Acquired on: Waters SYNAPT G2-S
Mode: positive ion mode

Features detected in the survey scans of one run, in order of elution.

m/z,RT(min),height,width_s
239.149,12.83,3.3e2,51
250.178,12.83,3.0e2,59
333.152,12.83,3.0e2,80
255.059,12.83,2.8e2,40
588.809,12.83,2.6e2,61
273.131,12.83,2.6e2,87
271.115,12.83,2.5e2,43
111.067,12.83,2.0e2,36
751.800,12.83,1.9e2,28
270.977,12.89,4.7e2,68
325.270,12.89,3.9e2,28
262.179,12.89,3.8e2,48
329.191,12.89,3.8e2,16
204.125,12.89,3.7e2,33
352.103,12.89,3.1e2,28
342.864,12.89,3.0e2,36
283.223,12.89,2.6e2,28
381.111,12.97,6.1e2,84
201.110,12.97,5.6e2,72
193.132,12.97,3.9e2,72
259.151,12.97,3.2e2,51
400.217,12.97,3.1e2,41
166.135,12.97,3.0e2,64
302.077,12.97,2.7e2,48
359.203,12.97,2.5e2,89
347.132,12.97,2.4e2,20
656.799,12.97,2.0e2,20
279.093,13.03,1.4e3,268
271.151,13.03,1.0e3,216
213.146,13.03,8.9e2,91
289.124,13.03,4.3e2,43
150.977,13.03,3.8e2,229
100.076,13.03,2.8e2,33
188.128,13.03,2.7e2,33
110.071,13.11,1.1e3,25
123.941,13.11,6.6e2,28
274.170,13.11,5.4e2,79
189.052,13.11,3.9e2,84
429.318,13.11,3.1e2,63
271.187,13.16,1.0e3,71
234.894,13.16,9.9e2,24
452.832,13.16,9.6e2,20
384.844,13.16,7.5e2,40
259.915,13.16,6.9e2,28
333.094,13.16,6.8e2,188
107.967,13.16,6.6e2,48
112.896,13.16,6.6e2,48
139.915,13.16,6.5e2,48
750.779,13.16,6.3e2,13
264.844,13.16,6.2e2,16
457.270,13.16,5.8e2,25
250.868,13.16,5.8e2,25
705.506,13.16,5.5e2,36
479.848,13.16,5.0e2,25
275.889,13.16,3.7e2,40
108.949,13.16,2.8e2,124
468.804,13.16,2.7e2,72
155.153,13.16,2.6e2,25
758.216,13.25,2.5e3,15
232.896,13.25,2.3e3,20
144.982,13.25,2.2e3,152
759.218,13.25,2.1e3,15
105.954,13.25,2.0e3,101
483.177,13.25,1.8e3,15
165.114,13.25,1.6e3,25
436.857,13.25,1.5e3,17
216.923,13.25,1.5e3,40
368.870,13.25,1.4e3,28
146.980,13.25,1.3e3,84
248.870,13.25,1.3e3,25
274.872,13.25,1.3e3,12
410.845,13.25,1.0e3,12
478.834,13.25,1.0e3,17
572.831,13.25,9.2e2,12
719.515,13.25,8.1e2,12
100.112,13.25,8.0e2,20
190.912,13.25,7.4e2,36
546.820,13.25,7.3e2,17
290.074,13.25,6.6e2,36
831.680,13.25,6.5e2,44
124.922,13.25,6.1e2,12
667.838,13.25,5.4e2,25
149.082,13.25,5.4e2,56
178.123,13.25,4.9e2,52
136.087,13.25,4.9e2,268
354.894,13.25,4.8e2,48
114.893,13.25,4.5e2,92
817.672,13.25,4.5e2,68
588.803,13.25,4.4e2,25
190.097,13.25,4.3e2,43
134.071,13.25,3.9e2,137
740.747,13.25,3.6e2,28
401.141,13.25,3.3e2,28
422.882,13.25,3.0e2,48
789.637,13.25,2.9e2,32
158.096,13.30,2.1e3,76
213.110,13.30,1.5e3,144
148.087,13.30,1.4e3,241
136.112,13.30,1.3e3,163
231.122,13.30,1.0e3,20
144.080,13.30,8.4e2,15
371.160,13.30,5.9e2,28
815.701,13.30,4.7e2,20
178.159,13.30,4.0e2,155
141.936,13.44,1.3e3,13
133.063,13.44,1.3e3,28
125.963,13.44,1.1e3,21
112.967,13.44,1.1e3,28
160.949,13.44,7.7e2,21
138.964,13.44,5.4e2,36
215.888,13.44,5.0e2,24
114.957,13.44,4.8e2,41
183.963,13.44,3.7e2,13
130.958,13.50,2.1e3,16
122.964,13.50,2.0e3,16
156.890,13.50,1.9e3,12
109.969,13.50,1.8e3,21
197.916,13.50,1.5e3,12
111.969,13.50,1.2e3,47
213.888,13.50,1.1e3,28
225.911,13.50,8.6e2,12
114.965,13.50,7.7e2,36
242.887,13.50,7.5e2,23
115.979,13.50,6.6e2,28
214.890,13.50,3.4e2,20
100.932,13.58,5.1e2,47
240.881,13.58,3.6e2,28
131.974,13.58,3.3e2,28
242.894,13.58,2.2e2,36
230.890,13.64,1.3e3,28
123.955,13.64,4.1e2,16
112.979,13.64,3.7e2,51
331.842,13.64,2.1e2,44
101.986,13.64,2.1e2,24
145.967,13.64,1.8e2,28
246.861,13.71,4.4e2,39
151.945,13.71,4.2e2,44
160.965,13.71,4.1e2,47
295.836,13.71,3.7e2,36
201.927,13.71,2.8e2,39
154.990,13.71,2.6e2,32
146.952,13.71,2.3e2,31
127.458,13.71,2.2e2,28
131.951,13.77,2.0e3,51
201.887,13.77,1.2e3,51
135.992,13.77,1.2e3,36
197.909,13.77,9.1e2,67
218.867,13.77,9.1e2,39
217.860,13.77,8.9e2,28
258.885,13.77,7.5e2,41
177.902,13.77,6.8e2,47
196.410,13.77,6.2e2,39
412.762,13.77,5.1e2,20
138.960,13.77,4.7e2,41
280.867,13.77,3.7e2,43
408.852,13.77,3.5e2,35
140.971,13.77,3.4e2,51
190.953,13.77,3.2e2,60
155.958,13.77,3.0e2,28
297.870,13.77,2.7e2,44
409.756,13.77,2.4e2,20
176.935,13.77,2.4e2,47
373.814,13.77,2.3e2,36
185.940,13.77,2.2e2,20
262.857,13.83,1.9e3,39
223.907,13.83,1.4e3,55
101.940,13.83,1.3e3,47
188.938,13.83,9.2e2,75
192.931,13.83,8.4e2,51
392.815,13.83,6.2e2,20
145.930,13.83,5.9e2,28
192.921,13.83,4.3e2,44
321.885,13.83,3.9e2,39
173.870,13.83,3.4e2,39
185.893,13.83,2.8e2,28
183.957,13.83,2.6e2,23
177.923,13.83,2.5e2,31
174.877,13.83,2.5e2,24
231.959,13.83,2.4e2,36
323.834,13.83,2.1e2,24
336.806,13.83,2.0e2,15
172.977,13.91,1.9e3,51
234.863,13.91,1.3e3,31
303.883,13.91,7.4e2,39
348.887,13.91,6.0e2,59
172.862,13.91,5.8e2,47
210.409,13.91,5.2e2,20
226.393,13.91,4.3e2,39
149.927,13.91,4.2e2,31
182.933,13.91,4.0e2,47
389.813,13.91,3.6e2,51
166.959,13.91,3.4e2,43
278.344,13.91,3.3e2,20
293.855,13.91,3.2e2,31
256.881,13.91,3.2e2,24
308.869,13.91,2.9e2,23
229.882,13.91,2.9e2,44
112.976,13.91,2.8e2,31
329.844,13.91,2.6e2,63
115.940,13.91,2.4e2,55
